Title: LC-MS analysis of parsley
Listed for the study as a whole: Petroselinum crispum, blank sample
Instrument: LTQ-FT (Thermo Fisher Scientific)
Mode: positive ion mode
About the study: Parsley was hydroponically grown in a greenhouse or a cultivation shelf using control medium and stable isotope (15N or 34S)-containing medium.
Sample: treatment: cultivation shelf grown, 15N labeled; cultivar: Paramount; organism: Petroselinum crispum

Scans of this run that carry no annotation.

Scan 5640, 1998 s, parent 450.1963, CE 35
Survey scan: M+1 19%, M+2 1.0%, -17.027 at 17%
{"masses": [144.9856, 163.0729, 174.9880, 180.9366, 187.0799, 205.0623, 217.0468, 229.1318, 234.9639, 247.1250, 258.8484, 265.0670, 270.9608, 294.9956, 301.0329, 318.1487, 431.2222, 432.8243],
 "heights": [93, 31, 14, 7, 9, 25, 86, 10, 100, 24, 26, 30, 15, 43, 53, 10, 7, 38]}

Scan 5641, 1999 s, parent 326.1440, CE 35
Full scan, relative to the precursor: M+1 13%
{"masses": [104.9855, 126.9482, 230.9218, 248.9440, 268.2504, 269.2014, 273.0096, 290.8892],
 "heights": [3, 2, 18, 14, 2, 10, 15, 100]}

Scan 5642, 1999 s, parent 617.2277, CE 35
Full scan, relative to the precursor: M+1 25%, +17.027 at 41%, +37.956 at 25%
{"masses": [189.1325, 207.1594, 397.0933, 399.7747, 435.3851, 441.2779, 455.1165, 466.4661, 503.5695, 539.9182, 555.2303, 564.7306, 568.3694, 571.1530, 572.9917, 598.3752, 599.3032, 604.8367],
 "heights": [18, 43, 16, 16, 20, 36, 19, 45, 21, 25, 26, 19, 33, 31, 20, 33, 100, 26]}

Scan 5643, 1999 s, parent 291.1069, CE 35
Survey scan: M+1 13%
{"masses": [84.0581, 126.1570, 127.0709, 133.1563, 151.0189, 169.1240, 204.0932, 219.1440, 230.9659, 245.1063, 246.1701, 247.1406, 249.0720, 255.1205, 261.1665, 263.2899, 272.0895, 273.1765],
 "heights": [7, 8, 14, 5, 6, 12, 5, 4, 31, 21, 6, 8, 11, 5, 5, 12, 9, 100]}

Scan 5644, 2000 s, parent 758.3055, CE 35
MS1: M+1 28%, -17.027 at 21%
{"masses": [355.2351, 401.4075, 416.4911, 458.4399, 511.1443, 567.7011, 573.6746, 588.3065, 608.5643, 616.7672, 638.4520, 659.6283, 693.5515, 708.1089, 718.4368, 739.3577, 740.1763, 746.0179],
 "heights": [83, 76, 36, 63, 35, 51, 31, 34, 32, 64, 40, 32, 44, 63, 36, 62, 100, 45]}

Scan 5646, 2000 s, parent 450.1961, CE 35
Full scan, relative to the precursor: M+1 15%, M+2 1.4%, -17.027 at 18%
{"masses": [144.9905, 162.9955, 175.0647, 180.8923, 187.1500, 204.9697, 217.1393, 229.1174, 234.9201, 247.0942, 258.8235, 265.0392, 270.9398, 294.9411, 300.8868, 317.9695, 432.4148, 433.0626],
 "heights": [97, 31, 15, 8, 13, 25, 95, 14, 100, 22, 29, 29, 16, 33, 62, 10, 13, 27]}

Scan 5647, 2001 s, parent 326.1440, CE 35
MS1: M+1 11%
{"masses": [104.9224, 126.9493, 231.1091, 249.0549, 266.0432, 268.1097, 269.1792, 270.2080, 273.0378, 290.2112, 290.9199],
 "heights": [3, 3, 18, 12, 2, 5, 18, 3, 17, 9, 100]}

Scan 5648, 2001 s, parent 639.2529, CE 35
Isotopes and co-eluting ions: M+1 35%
{"masses": [187.9145, 189.0991, 206.1055, 207.1240, 329.2850, 339.3231, 477.3934, 506.2997, 507.3729, 572.8868, 591.6559, 621.3602],
 "heights": [3, 39, 10, 100, 5, 2, 8, 3, 4, 4, 8, 8]}

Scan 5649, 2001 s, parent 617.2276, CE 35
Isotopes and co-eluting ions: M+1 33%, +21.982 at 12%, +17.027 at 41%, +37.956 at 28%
{"masses": [189.1277, 207.0913, 401.0771, 437.3713, 441.3256, 454.4523, 455.2923, 457.1663, 486.2057, 528.7229, 531.3281, 538.0150, 560.1230, 580.6377, 596.9838, 598.2752, 599.2357, 607.8653],
 "heights": [14, 11, 17, 16, 23, 13, 11, 10, 10, 17, 9, 14, 13, 12, 9, 18, 100, 37]}

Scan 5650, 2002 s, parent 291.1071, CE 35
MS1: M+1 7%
{"masses": [126.0800, 126.8468, 133.0782, 135.1109, 168.2038, 168.9647, 200.9988, 213.1052, 224.1715, 227.2730, 231.1240, 245.1320, 249.1885, 260.2621, 263.2397, 273.2321, 276.1675, 282.0095],
 "heights": [7, 5, 5, 4, 5, 12, 5, 7, 6, 4, 16, 26, 4, 4, 13, 100, 3, 6]}

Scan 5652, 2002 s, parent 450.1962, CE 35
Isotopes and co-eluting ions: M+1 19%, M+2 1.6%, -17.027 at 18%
{"masses": [144.9917, 162.8671, 175.0482, 187.0223, 204.9973, 217.0310, 228.9686, 235.0292, 247.0758, 252.1259, 252.7717, 258.9160, 265.0802, 270.9961, 295.1353, 301.0125, 318.0470, 432.9002],
 "heights": [93, 40, 14, 11, 24, 100, 11, 94, 23, 13, 27, 25, 31, 15, 31, 44, 11, 41]}

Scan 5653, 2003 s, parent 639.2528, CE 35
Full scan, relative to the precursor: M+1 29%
{"masses": [189.0352, 206.1834, 207.0426, 329.1756, 339.2123, 344.2957, 477.2688, 505.8610, 563.4871, 591.4133, 621.3918, 629.9009],
 "heights": [43, 13, 100, 3, 2, 2, 4, 2, 2, 3, 4, 3]}

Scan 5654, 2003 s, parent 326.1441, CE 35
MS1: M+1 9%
{"masses": [105.0172, 126.9919, 230.9435, 248.9955, 268.1390, 269.1733, 270.2586, 273.0530, 290.8559],
 "heights": [4, 2, 19, 12, 10, 43, 4, 17, 100]}

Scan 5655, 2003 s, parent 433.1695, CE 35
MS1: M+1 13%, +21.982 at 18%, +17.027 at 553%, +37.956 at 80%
{"masses": [145.0066, 162.8975, 184.9352, 216.9511, 234.8729, 252.7703, 265.1646, 269.1239, 271.2154, 301.0889, 328.6556, 351.1998, 386.9047, 389.3320, 397.2950, 414.3765, 415.2874, 424.4905],
 "heights": [78, 37, 17, 100, 89, 56, 13, 14, 71, 33, 17, 12, 12, 29, 32, 22, 85, 24]}

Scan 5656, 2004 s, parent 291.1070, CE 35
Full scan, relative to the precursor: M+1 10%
{"masses": [122.9888, 138.9909, 147.1051, 151.0437, 169.0134, 201.0311, 203.1212, 231.1284, 243.1987, 245.1738, 248.1625, 249.0500, 260.0847, 263.0966, 272.1486, 273.0778, 281.3397, 282.2036],
 "heights": [5, 6, 3, 6, 13, 4, 3, 6, 4, 20, 4, 8, 6, 8, 13, 100, 5, 4]}

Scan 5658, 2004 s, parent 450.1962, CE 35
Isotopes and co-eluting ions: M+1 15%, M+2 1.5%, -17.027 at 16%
{"masses": [144.9785, 162.8887, 175.0788, 187.0208, 205.0396, 217.0748, 229.0488, 235.0506, 247.0324, 252.2274, 252.8512, 258.9237, 265.0095, 270.8444, 287.1683, 294.9384, 300.8942, 432.8903],
 "heights": [100, 37, 12, 13, 22, 86, 12, 80, 17, 11, 28, 23, 26, 13, 27, 37, 55, 30]}

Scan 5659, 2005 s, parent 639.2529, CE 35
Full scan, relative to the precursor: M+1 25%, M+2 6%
{"masses": [189.0242, 206.0917, 207.0483, 329.3561, 458.9571, 477.3307, 620.7059, 621.4910],
 "heights": [51, 11, 100, 4, 3, 5, 5, 4]}

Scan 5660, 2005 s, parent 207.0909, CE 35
{"masses": [189.0075],
 "heights": [100]}

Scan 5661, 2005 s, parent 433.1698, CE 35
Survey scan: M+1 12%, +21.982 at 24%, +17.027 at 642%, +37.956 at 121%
{"masses": [139.0510, 145.0817, 167.0968, 185.1207, 217.1124, 235.0936, 251.2699, 253.1392, 271.2292, 301.2707, 303.2422, 357.0151, 373.2014, 387.2582, 389.1894, 414.1292, 415.1915, 423.8788],
 "heights": [22, 40, 14, 15, 33, 52, 16, 12, 68, 18, 13, 14, 15, 26, 21, 23, 100, 23]}

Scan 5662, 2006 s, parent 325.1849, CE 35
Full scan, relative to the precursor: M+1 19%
{"masses": [163.0397, 212.1324, 268.1978, 269.2641, 307.1368],
 "heights": [3, 3, 100, 32, 4]}

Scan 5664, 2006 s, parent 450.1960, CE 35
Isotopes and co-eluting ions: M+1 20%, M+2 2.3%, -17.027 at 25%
{"masses": [144.9850, 162.9884, 167.0868, 205.0149, 217.0395, 235.0404, 247.0332, 252.7338, 258.7561, 265.0681, 270.9103, 287.1109, 288.1829, 295.1358, 300.8832, 318.1508, 319.1389, 432.8692],
 "heights": [100, 29, 29, 26, 93, 93, 20, 33, 30, 38, 13, 95, 17, 27, 61, 15, 14, 49]}

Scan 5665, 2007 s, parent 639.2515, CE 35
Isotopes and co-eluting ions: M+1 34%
{"masses": [189.1045, 207.1174, 329.2910, 431.2734, 477.3610, 487.5598, 506.3410, 507.2405, 591.6345, 609.6972, 620.5851, 621.2899, 629.5975],
 "heights": [41, 100, 2, 3, 6, 4, 4, 6, 3, 3, 5, 8, 6]}

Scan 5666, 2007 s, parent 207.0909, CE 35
{"masses": [189.0129],
 "heights": [100]}

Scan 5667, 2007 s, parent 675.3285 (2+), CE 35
{"masses": [355.2299, 485.2571, 513.3460, 539.8277, 540.6458, 605.4833, 615.4238, 653.6269, 657.3506, 666.2922, 667.0662, 745.5460, 846.6387, 847.5782, 848.6451, 977.6380, 1079.7146, 1080.7157],
 "heights": [23, 11, 7, 7, 10, 7, 16, 6, 18, 100, 14, 12, 9, 36, 10, 17, 18, 8]}

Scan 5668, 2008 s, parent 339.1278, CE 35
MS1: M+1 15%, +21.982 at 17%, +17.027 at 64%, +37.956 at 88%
{"masses": [159.0838, 177.1902, 183.1302, 231.0295, 235.1646, 249.0778, 273.2747, 274.1737, 275.1169, 285.0107, 292.0732, 293.1697, 297.0973, 301.8983, 302.9869, 311.2771, 321.0895, 324.1839],
 "heights": [4, 20, 7, 37, 5, 8, 9, 12, 11, 7, 23, 16, 6, 5, 24, 3, 100, 4]}

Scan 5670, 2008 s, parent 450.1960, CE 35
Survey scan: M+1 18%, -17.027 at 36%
{"masses": [144.9880, 162.8336, 167.1006, 204.9851, 217.0401, 234.9607, 247.0641, 252.8364, 258.9358, 265.1080, 270.8559, 287.0968, 288.1588, 294.9573, 300.9282, 431.2734, 432.3311, 432.9767],
 "heights": [56, 31, 59, 17, 65, 71, 14, 21, 18, 19, 11, 100, 36, 27, 46, 11, 17, 15]}

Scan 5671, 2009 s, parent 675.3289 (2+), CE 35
{"masses": [271.1483, 355.2533, 484.5402, 513.5334, 540.2516, 541.0561, 615.3994, 657.3723, 657.9841, 666.3248, 667.1272, 745.7101, 846.5526, 847.6529, 848.6226, 977.7480, 1079.7227, 1209.4696],
 "heights": [6, 18, 6, 10, 14, 6, 16, 14, 9, 100, 23, 9, 11, 30, 10, 15, 20, 7]}

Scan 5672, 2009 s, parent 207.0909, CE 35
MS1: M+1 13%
{"masses": [189.0474],
 "heights": [100]}

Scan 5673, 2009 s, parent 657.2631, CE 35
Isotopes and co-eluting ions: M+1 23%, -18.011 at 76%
{"masses": [189.0521, 207.1504, 230.9714, 259.1110, 276.8740, 379.0577, 397.2319, 415.1282, 433.2118, 450.8340, 611.9875, 612.7349, 633.0591, 639.0751, 644.6304, 647.7284],
 "heights": [50, 100, 2, 3, 4, 7, 19, 19, 4, 4, 2, 3, 4, 7, 2, 2]}

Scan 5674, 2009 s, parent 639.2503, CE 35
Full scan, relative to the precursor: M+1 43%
{"masses": [189.0483, 207.1269, 455.2304, 477.3412, 506.1364, 507.2090, 587.5294, 589.5275, 591.5703, 594.9207, 603.1454, 618.1862, 620.6408, 621.5180, 629.5386],
 "heights": [56, 100, 2, 4, 4, 3, 2, 6, 8, 3, 6, 2, 7, 8, 3]}

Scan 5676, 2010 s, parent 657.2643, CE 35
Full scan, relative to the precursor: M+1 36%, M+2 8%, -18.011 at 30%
{"masses": [188.0523, 189.1082, 206.9465, 230.9868, 249.0257, 277.0619, 379.2348, 397.0966, 415.1969, 432.9783, 451.0052, 638.6238, 639.2584],
 "heights": [3, 34, 100, 3, 3, 5, 6, 18, 10, 2, 4, 2, 2]}

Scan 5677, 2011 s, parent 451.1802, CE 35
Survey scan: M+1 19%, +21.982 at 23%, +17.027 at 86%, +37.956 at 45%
{"masses": [145.0096, 163.0178, 166.9941, 168.1013, 217.0786, 218.0708, 234.9657, 236.0765, 258.8794, 270.9364, 287.0299, 288.1873, 289.1567, 300.8672, 303.2476, 361.2165, 415.1149, 433.3111],
 "heights": [52, 21, 100, 20, 44, 17, 55, 16, 15, 23, 13, 36, 24, 36, 21, 17, 24, 50]}

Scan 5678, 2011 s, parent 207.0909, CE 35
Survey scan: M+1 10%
{"masses": [189.0133],
 "heights": [100]}

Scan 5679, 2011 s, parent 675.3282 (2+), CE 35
{"masses": [271.1418, 355.2958, 485.0728, 513.3925, 540.2663, 541.1163, 605.3585, 615.4271, 657.4727, 665.6907, 666.3380, 667.0121, 846.7385, 847.6105, 848.6597, 977.6556, 1079.4558, 1080.6794],
 "heights": [14, 34, 20, 17, 20, 9, 10, 28, 30, 13, 100, 33, 11, 47, 13, 23, 27, 11]}

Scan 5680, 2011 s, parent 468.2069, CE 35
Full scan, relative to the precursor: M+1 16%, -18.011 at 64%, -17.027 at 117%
{"masses": [167.0513, 249.0264, 305.3469, 335.2482, 396.9883, 414.9230, 421.2036, 423.3239, 425.3026, 431.4154, 432.2545, 432.9106, 438.8737, 447.6862, 449.4253, 450.1748, 450.8431, 453.5434],
 "heights": [7, 5, 7, 5, 21, 56, 4, 8, 15, 15, 8, 33, 8, 11, 38, 27, 100, 21]}

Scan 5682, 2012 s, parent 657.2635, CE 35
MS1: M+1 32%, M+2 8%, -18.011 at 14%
{"masses": [188.0726, 189.0700, 206.0661, 207.0625, 213.0355, 231.0879, 276.9879, 379.1657, 397.2575, 415.0338, 433.2678, 639.1573, 643.9249],
 "heights": [2, 39, 12, 100, 3, 3, 3, 8, 16, 16, 3, 4, 2]}

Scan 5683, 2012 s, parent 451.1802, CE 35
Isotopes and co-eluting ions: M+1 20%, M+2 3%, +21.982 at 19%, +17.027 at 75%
{"masses": [145.1047, 163.0387, 167.1142, 168.1437, 217.1558, 235.1362, 249.1683, 252.8846, 287.1386, 288.1607, 289.2128, 301.0408, 303.2397, 321.2017, 343.1729, 361.0609, 415.1338, 433.3514],
 "heights": [30, 17, 100, 39, 39, 29, 23, 25, 30, 79, 44, 28, 23, 19, 26, 28, 24, 66]}

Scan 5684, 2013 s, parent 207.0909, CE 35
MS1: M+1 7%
{"masses": [189.0258],
 "heights": [100]}

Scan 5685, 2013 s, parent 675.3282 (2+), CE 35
{"masses": [271.1152, 355.1896, 485.3043, 513.3978, 540.1492, 615.4358, 657.2159, 658.0475, 666.3259, 666.9663, 745.6339, 846.7596, 847.6304, 848.6230, 977.6008, 1079.5103, 1080.6129, 1209.4569],
 "heights": [9, 29, 14, 7, 12, 17, 15, 9, 100, 29, 11, 17, 34, 11, 19, 24, 9, 8]}

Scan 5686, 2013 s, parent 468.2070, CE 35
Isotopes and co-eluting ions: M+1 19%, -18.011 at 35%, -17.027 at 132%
{"masses": [167.0433, 277.1200, 305.2840, 335.2927, 364.2095, 386.7079, 397.2437, 413.6625, 414.8551, 432.0714, 432.8546, 447.6537, 449.1781, 450.0502, 450.8188, 453.6599, 458.3873, 459.3448],
 "heights": [7, 5, 4, 4, 5, 8, 16, 5, 54, 4, 24, 4, 21, 32, 100, 20, 7, 6]}

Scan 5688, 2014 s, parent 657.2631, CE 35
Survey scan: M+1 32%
{"masses": [188.9816, 206.0144, 207.1171, 212.9258, 231.1319, 248.9736, 275.0902, 276.8542, 369.2851, 379.1591, 397.1282, 414.3292, 415.0693, 432.7607, 639.3524],
 "heights": [47, 12, 100, 2, 3, 3, 3, 3, 2, 7, 21, 3, 14, 3, 2]}

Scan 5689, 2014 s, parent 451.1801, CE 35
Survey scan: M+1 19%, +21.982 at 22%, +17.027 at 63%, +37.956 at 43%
{"masses": [145.1312, 167.0811, 168.0699, 217.1187, 234.9892, 249.1565, 252.8268, 271.1200, 287.0667, 288.1784, 289.1390, 300.9793, 303.2028, 343.1920, 361.2090, 415.3001, 432.3317, 433.2278],
 "heights": [25, 100, 18, 20, 21, 13, 14, 13, 35, 88, 45, 19, 16, 20, 22, 23, 16, 55]}

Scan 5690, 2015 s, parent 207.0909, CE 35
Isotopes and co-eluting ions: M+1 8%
{"masses": [189.0444],
 "heights": [100]}

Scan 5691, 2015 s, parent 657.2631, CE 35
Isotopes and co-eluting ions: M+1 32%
{"masses": [189.1109, 207.0499, 208.1281, 231.0785, 275.3004, 276.9636, 379.1321, 397.0836, 415.0192, 416.0891, 432.8345],
 "heights": [36, 100, 5, 3, 2, 4, 5, 16, 15, 2, 3]}

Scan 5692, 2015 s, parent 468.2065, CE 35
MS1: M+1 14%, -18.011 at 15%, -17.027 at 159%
{"masses": [167.0372, 248.9369, 351.1057, 386.9523, 395.1473, 396.3504, 397.1290, 413.7394, 415.0167, 422.1943, 423.2260, 425.4200, 431.9684, 432.7463, 438.4510, 449.4225, 453.3619, 453.9899],
 "heights": [11, 8, 8, 8, 8, 6, 25, 12, 100, 8, 6, 10, 22, 77, 6, 40, 24, 18]}

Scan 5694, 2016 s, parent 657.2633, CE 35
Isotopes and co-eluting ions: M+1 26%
{"masses": [189.0672, 206.2089, 207.0947, 231.0051, 248.9075, 277.0390, 379.1250, 397.1110, 415.2031, 639.2104],
 "heights": [46, 12, 100, 2, 3, 2, 8, 20, 11, 3]}

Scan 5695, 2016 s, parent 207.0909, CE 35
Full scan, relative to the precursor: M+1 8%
{"masses": [189.0203],
 "heights": [100]}

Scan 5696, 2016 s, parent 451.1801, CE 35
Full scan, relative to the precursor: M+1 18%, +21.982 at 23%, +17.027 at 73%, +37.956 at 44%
{"masses": [145.0379, 167.0125, 168.0361, 217.1233, 234.7915, 243.0598, 287.1331, 288.1715, 289.0816, 303.0643, 321.1702, 333.2393, 343.2246, 360.7315, 361.3383, 414.9876, 432.2769, 433.2647],
 "heights": [11, 74, 15, 15, 18, 13, 51, 100, 34, 11, 10, 12, 25, 10, 22, 23, 17, 60]}

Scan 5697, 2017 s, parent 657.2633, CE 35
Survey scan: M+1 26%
{"masses": [189.0668, 207.0390, 208.0987, 213.0217, 231.0444, 248.9485, 276.9402, 379.0928, 397.0920, 398.1011, 415.0133, 639.2383],
 "heights": [39, 100, 6, 2, 2, 4, 4, 5, 21, 2, 16, 2]}

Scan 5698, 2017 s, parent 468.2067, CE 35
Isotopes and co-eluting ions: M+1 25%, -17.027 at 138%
{"masses": [167.0562, 231.0609, 249.0071, 319.1996, 344.7654, 387.0793, 396.9421, 415.1833, 422.3967, 425.3213, 431.1925, 432.0247, 432.7110, 449.4464, 450.6541, 453.4776, 454.1094, 458.8191],
 "heights": [5, 3, 5, 4, 4, 3, 17, 25, 3, 5, 4, 7, 25, 19, 100, 15, 4, 5]}

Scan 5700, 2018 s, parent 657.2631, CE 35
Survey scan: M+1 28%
{"masses": [188.0636, 189.0095, 206.0820, 207.0458, 212.9550, 230.9286, 248.9640, 275.1161, 277.0101, 351.0243, 379.1577, 397.0455, 415.1663, 432.9506],
 "heights": [2, 42, 15, 100, 2, 2, 2, 2, 4, 2, 9, 22, 16, 2]}

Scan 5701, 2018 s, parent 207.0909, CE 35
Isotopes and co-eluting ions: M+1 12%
{"masses": [189.0268],
 "heights": [100]}

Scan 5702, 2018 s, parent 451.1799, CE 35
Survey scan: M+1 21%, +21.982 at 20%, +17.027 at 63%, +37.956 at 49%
{"masses": [167.0362, 168.0001, 217.1418, 229.0503, 234.8972, 270.7378, 287.1251, 288.0914, 289.1906, 303.0912, 321.2398, 343.1976, 361.1446, 405.2016, 415.2250, 432.3478, 433.2184, 441.4492],
 "heights": [62, 14, 12, 16, 14, 9, 67, 100, 32, 9, 10, 24, 31, 11, 12, 14, 51, 10]}

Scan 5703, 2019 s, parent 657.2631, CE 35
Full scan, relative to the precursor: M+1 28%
{"masses": [189.0014, 207.0616, 208.1044, 231.1504, 248.9441, 276.8327, 379.0909, 397.1816, 414.9501, 433.0272],
 "heights": [37, 100, 5, 2, 2, 3, 4, 16, 14, 3]}

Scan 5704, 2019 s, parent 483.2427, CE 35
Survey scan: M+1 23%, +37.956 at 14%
{"masses": [189.1772, 288.9189, 303.1450, 314.9999, 321.2194, 337.3317, 339.0476, 355.9927, 362.1406, 393.3341, 398.2650, 405.4583, 420.2954, 423.7688, 429.4296, 437.1931, 442.0088, 465.2280],
 "heights": [9, 6, 9, 5, 19, 7, 8, 5, 6, 5, 6, 9, 5, 7, 6, 8, 8, 100]}

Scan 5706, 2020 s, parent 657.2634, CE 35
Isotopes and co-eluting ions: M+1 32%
{"masses": [189.0257, 206.2425, 207.0355, 231.0720, 249.0469, 276.9767, 289.0708, 379.2021, 397.1629, 415.1958, 433.2205],
 "heights": [47, 14, 100, 3, 3, 6, 3, 8, 17, 14, 2]}

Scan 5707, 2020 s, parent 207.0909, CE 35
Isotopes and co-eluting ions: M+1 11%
{"masses": [189.0341],
 "heights": [100]}

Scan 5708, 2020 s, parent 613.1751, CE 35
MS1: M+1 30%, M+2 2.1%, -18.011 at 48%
{"masses": [189.1452, 206.9931, 287.1392, 288.1470, 311.2459, 393.1853, 437.0986, 457.3234, 475.1766, 559.3138, 577.2053, 594.5995, 595.3237],
 "heights": [3, 6, 3, 5, 2, 4, 6, 4, 8, 10, 58, 12, 100]}

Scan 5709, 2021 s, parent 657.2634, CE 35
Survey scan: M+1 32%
{"masses": [189.0559, 190.1316, 207.0362, 208.1371, 231.0727, 249.0055, 276.8245, 379.1601, 397.0969, 415.0411, 416.1365, 432.9913],
 "heights": [41, 3, 100, 11, 2, 4, 3, 4, 14, 15, 3, 4]}

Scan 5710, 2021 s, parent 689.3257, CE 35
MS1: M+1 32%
{"masses": [207.0755, 259.0602, 277.0621, 285.2508, 295.0144, 312.8473, 332.9071, 339.0751, 350.8775, 482.7129, 556.5307, 557.4119, 623.3389, 628.7960, 634.9757, 648.9913, 664.9946, 671.4405],
 "heights": [72, 28, 17, 12, 100, 13, 36, 10, 13, 74, 12, 20, 17, 15, 12, 21, 15, 30]}

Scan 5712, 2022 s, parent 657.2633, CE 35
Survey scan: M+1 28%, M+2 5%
{"masses": [189.0062, 206.2199, 207.0460, 212.9396, 230.9658, 248.9898, 277.0460, 379.1517, 397.1933, 414.4021, 415.0947, 433.0475],
 "heights": [40, 15, 100, 2, 2, 2, 4, 6, 19, 3, 14, 4]}

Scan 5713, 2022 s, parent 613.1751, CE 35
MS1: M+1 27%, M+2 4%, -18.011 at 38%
{"masses": [287.0724, 457.2085, 475.2562, 493.0964, 559.2060, 577.2328, 595.2574],
 "heights": [2, 3, 8, 4, 11, 52, 100]}

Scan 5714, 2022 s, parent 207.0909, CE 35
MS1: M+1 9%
{"masses": [188.9999],
 "heights": [100]}

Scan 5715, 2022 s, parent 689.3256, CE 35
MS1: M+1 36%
{"masses": [207.0493, 258.9373, 284.9749, 295.0381, 302.7769, 315.1308, 332.9763, 350.7720, 482.4838, 483.1639, 495.7859, 623.6625, 624.6111, 629.6061, 645.2839, 667.6436, 670.2958, 671.3066],
 "heights": [100, 26, 12, 100, 31, 11, 23, 15, 42, 12, 11, 10, 12, 20, 12, 10, 10, 20]}

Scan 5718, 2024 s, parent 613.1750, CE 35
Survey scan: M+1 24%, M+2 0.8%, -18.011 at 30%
{"masses": [207.0470, 457.2198, 475.1083, 493.0744, 559.3162, 577.2921, 595.2365],
 "heights": [3, 3, 8, 3, 6, 61, 100]}

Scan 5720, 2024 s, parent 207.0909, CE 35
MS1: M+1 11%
{"masses": [189.0337],
 "heights": [100]}

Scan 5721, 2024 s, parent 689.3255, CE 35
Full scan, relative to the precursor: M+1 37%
{"masses": [207.2093, 241.1622, 248.9379, 258.2930, 259.0165, 267.1914, 285.0918, 295.0268, 302.0229, 302.9597, 312.9543, 332.8807, 338.9795, 350.7780, 481.3192, 482.9399, 566.6608, 671.1337],
 "heights": [75, 14, 14, 23, 34, 13, 37, 100, 20, 51, 19, 21, 20, 18, 14, 36, 14, 55]}

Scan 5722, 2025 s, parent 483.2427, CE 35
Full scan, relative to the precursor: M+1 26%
{"masses": [153.0087, 189.0257, 207.1184, 302.9969, 321.0134, 333.0998, 335.1475, 338.7393, 351.2737, 361.1750, 423.9548, 429.2945, 439.0953, 441.8094, 447.3963, 455.2920, 465.2958, 474.9238],
 "heights": [7, 6, 12, 6, 12, 8, 12, 11, 16, 12, 12, 6, 11, 6, 11, 6, 100, 6]}

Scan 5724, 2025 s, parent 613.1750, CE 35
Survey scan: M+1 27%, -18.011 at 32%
{"masses": [457.2339, 475.2103, 492.9694, 541.2370, 559.2172, 577.1931, 595.1896],
 "heights": [4, 9, 2, 2, 9, 58, 100]}

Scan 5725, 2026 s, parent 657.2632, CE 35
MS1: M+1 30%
{"masses": [188.9462, 206.0070, 207.0249, 231.0037, 248.9830, 275.2098, 276.9018, 379.2322, 397.1395, 415.2352, 639.2682],
 "heights": [43, 11, 100, 3, 3, 3, 4, 8, 24, 14, 3]}

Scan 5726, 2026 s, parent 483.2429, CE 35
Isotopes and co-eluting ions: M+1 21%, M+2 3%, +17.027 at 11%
{"masses": [152.9707, 174.9815, 207.1304, 289.3219, 295.0140, 303.1862, 321.0716, 333.3426, 335.2218, 337.3943, 347.3459, 351.1644, 363.1443, 375.2240, 424.2748, 437.2166, 453.1644, 465.2329],
 "heights": [17, 6, 15, 10, 11, 8, 25, 7, 8, 10, 7, 12, 9, 6, 7, 10, 8, 100]}

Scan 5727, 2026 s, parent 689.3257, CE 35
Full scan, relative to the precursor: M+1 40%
{"masses": [207.1550, 241.1501, 249.1031, 259.0493, 266.9915, 285.1062, 295.1301, 312.9130, 315.1717, 332.7620, 350.6853, 464.7485, 482.3221, 482.9345, 555.4246, 559.5482, 635.7183, 671.2281],
 "heights": [67, 9, 8, 22, 9, 22, 100, 20, 13, 26, 11, 15, 17, 51, 8, 15, 11, 22]}

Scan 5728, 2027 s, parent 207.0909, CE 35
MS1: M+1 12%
{"masses": [189.0158],
 "heights": [100]}

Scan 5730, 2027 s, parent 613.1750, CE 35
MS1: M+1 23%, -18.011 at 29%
{"masses": [475.1270, 493.2159, 559.2497, 577.2086, 595.1820],
 "heights": [7, 2, 10, 55, 100]}
